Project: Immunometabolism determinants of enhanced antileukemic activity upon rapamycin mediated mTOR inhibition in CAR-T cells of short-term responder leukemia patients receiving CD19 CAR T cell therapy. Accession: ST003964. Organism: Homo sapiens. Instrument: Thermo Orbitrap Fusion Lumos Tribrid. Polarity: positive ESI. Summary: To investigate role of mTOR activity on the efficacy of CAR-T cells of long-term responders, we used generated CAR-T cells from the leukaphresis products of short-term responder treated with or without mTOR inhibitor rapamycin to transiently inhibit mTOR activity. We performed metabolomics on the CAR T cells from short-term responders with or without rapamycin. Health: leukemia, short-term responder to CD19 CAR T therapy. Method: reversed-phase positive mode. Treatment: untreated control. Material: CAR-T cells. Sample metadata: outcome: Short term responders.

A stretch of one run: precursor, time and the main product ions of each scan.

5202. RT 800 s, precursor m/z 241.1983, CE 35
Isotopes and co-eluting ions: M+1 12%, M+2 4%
VS [> 50 %]: 75.026 93.036
M [4–15 %]: 115.057 116.052

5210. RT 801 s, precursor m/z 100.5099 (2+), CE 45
VS [> 50 %]: 43.018 60.044
M [4–15 %]: 42.034

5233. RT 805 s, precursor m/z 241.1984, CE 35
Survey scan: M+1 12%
VS [> 50 %]: 75.026 93.036
M [4–15 %]: 115.057 116.052

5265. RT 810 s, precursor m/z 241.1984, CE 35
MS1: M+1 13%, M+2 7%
VS [> 50 %]: 75.026 93.036
M [4–15 %]: 115.057 116.052

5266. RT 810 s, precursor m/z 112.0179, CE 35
VS [> 50 %]: 42.034 43.018
S [15–50 %]: 44.021 55.018 56.057

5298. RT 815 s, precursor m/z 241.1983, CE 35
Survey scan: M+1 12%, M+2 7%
VS [> 50 %]: 75.026 93.036
M [4–15 %]: 115.057 116.052

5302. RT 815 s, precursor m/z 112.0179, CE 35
VS [> 50 %]: 42.034 43.018
S [15–50 %]: 44.021 55.054 56.057 75.935

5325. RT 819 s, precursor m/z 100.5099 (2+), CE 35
VS [> 50 %]: 60.044
S [15–50 %]: 43.018

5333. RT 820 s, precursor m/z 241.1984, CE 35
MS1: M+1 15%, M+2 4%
VS [> 50 %]: 75.026 93.036
M [4–15 %]: 115.057 116.052

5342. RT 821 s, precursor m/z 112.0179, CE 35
VS [> 50 %]: 42.034 43.018
S [15–50 %]: 41.039 44.021 47.944 64.098 75.961

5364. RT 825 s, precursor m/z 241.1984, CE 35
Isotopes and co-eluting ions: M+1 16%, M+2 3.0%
VS [> 50 %]: 75.026 93.036
M [4–15 %]: 115.057 116.052

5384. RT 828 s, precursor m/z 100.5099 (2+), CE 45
VS [> 50 %]: 43.018 60.044
M [4–15 %]: 42.034

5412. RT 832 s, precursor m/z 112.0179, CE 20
VS [> 50 %]: 42.034 89.002 100.011
S [15–50 %]: 43.018 52.029 56.058 71.049 84.088 89.005 94.073

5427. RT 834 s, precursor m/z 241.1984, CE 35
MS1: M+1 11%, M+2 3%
VS [> 50 %]: 75.026 93.036
M [4–15 %]: 115.057 116.052

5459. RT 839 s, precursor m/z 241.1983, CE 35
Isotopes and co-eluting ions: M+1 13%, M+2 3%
VS [> 50 %]: 75.026 93.036
M [4–15 %]: 115.057 116.052

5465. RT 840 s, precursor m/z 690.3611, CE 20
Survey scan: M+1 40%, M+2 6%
VS [> 50 %]: 387.289
S [15–50 %]: 220.037 304.079
M [4–15 %]: 268.058 286.068 388.292 606.318

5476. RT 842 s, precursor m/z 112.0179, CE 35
VS [> 50 %]: 42.034 43.018
S [15–50 %]: 55.054 56.057 76.995 78.042 90.069

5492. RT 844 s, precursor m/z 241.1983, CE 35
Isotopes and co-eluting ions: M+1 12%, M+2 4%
VS [> 50 %]: 75.026 93.036
M [4–15 %]: 115.057 116.052

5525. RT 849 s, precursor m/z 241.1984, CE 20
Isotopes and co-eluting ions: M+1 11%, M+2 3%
VS [> 50 %]: 75.026 93.037
S [15–50 %]: 200.201 241.198
M [4–15 %]: 115.057 116.053

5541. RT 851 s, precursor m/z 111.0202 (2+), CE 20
VS [> 50 %]: 43.018 88.503 93.070
S [15–50 %]: 42.034 55.054 69.070 83.049 83.085 87.004 87.505 88.004 113.963
M [4–15 %]: 55.018 57.033 67.054 69.033 79.498 81.070 91.054 97.009 99.013 99.512 100.011 114.967 115.964 116.962 132.549 149.614

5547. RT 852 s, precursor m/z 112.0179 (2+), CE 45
VS [> 50 %]: 88.503 116.962 149.609
S [15–50 %]: 42.034 43.018 44.021 75.935 149.590 149.600 149.620 149.628
M [4–15 %]: 44.406 56.057 63.709 70.065 91.873 92.057 93.046 98.323 101.429 101.434 105.577 128.145 130.015 148.930 149.638 153.047 179.559

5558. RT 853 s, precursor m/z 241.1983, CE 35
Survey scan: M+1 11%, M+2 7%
VS [> 50 %]: 75.026 93.036
S [15–50 %]: 115.057
M [4–15 %]: 95.085 116.052

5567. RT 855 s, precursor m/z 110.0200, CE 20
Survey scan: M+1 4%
VS [> 50 %]: 42.034 87.004
S [15–50 %]: 77.999
M [4–15 %]: 96.009

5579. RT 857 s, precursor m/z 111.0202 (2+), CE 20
VS [> 50 %]: 43.018 93.070
S [15–50 %]: 42.034 55.054 69.070 83.085 88.004 88.503 113.963
M [4–15 %]: 43.054 55.018 57.033 75.377 77.038 78.999 79.054 79.498 81.070 83.049 87.004 87.504 91.054 95.049 97.010 114.964 116.962 133.975 154.437

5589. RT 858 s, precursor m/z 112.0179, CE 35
VS [> 50 %]: 42.034 43.018
S [15–50 %]: 41.038 44.021 55.054 56.057 64.972 71.090

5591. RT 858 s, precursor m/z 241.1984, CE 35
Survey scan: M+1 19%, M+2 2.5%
VS [> 50 %]: 75.026 93.036
M [4–15 %]: 115.057 116.052

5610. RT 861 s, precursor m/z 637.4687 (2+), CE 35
VS [> 50 %]: 89.059 133.086
S [15–50 %]: 117.091 149.610 149.620 177.112 184.073
M [4–15 %]: 87.044 97.065 102.067 109.101 113.059 115.075 123.041 123.080 124.080 149.591 149.600 149.629 149.638 199.125 209.078 211.095 221.139 393.225 415.674 691.189 756.856

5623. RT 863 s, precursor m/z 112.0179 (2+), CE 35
VS [> 50 %]: 88.503 116.962 149.613
S [15–50 %]: 42.034 43.018 79.498 149.594 149.603 149.623 149.632
M [4–15 %]: 42.917 49.555 51.932 52.672 54.984 67.054 75.066 89.002 116.966 147.353 149.556 149.584 149.641

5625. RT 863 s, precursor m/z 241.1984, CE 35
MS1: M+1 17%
VS [> 50 %]: 75.026 93.036
S [15–50 %]: 115.057
M [4–15 %]: 116.052

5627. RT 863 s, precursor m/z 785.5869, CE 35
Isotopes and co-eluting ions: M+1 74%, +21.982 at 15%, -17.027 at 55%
VS [> 50 %]: 184.073
M [4–15 %]: 86.096 185.077
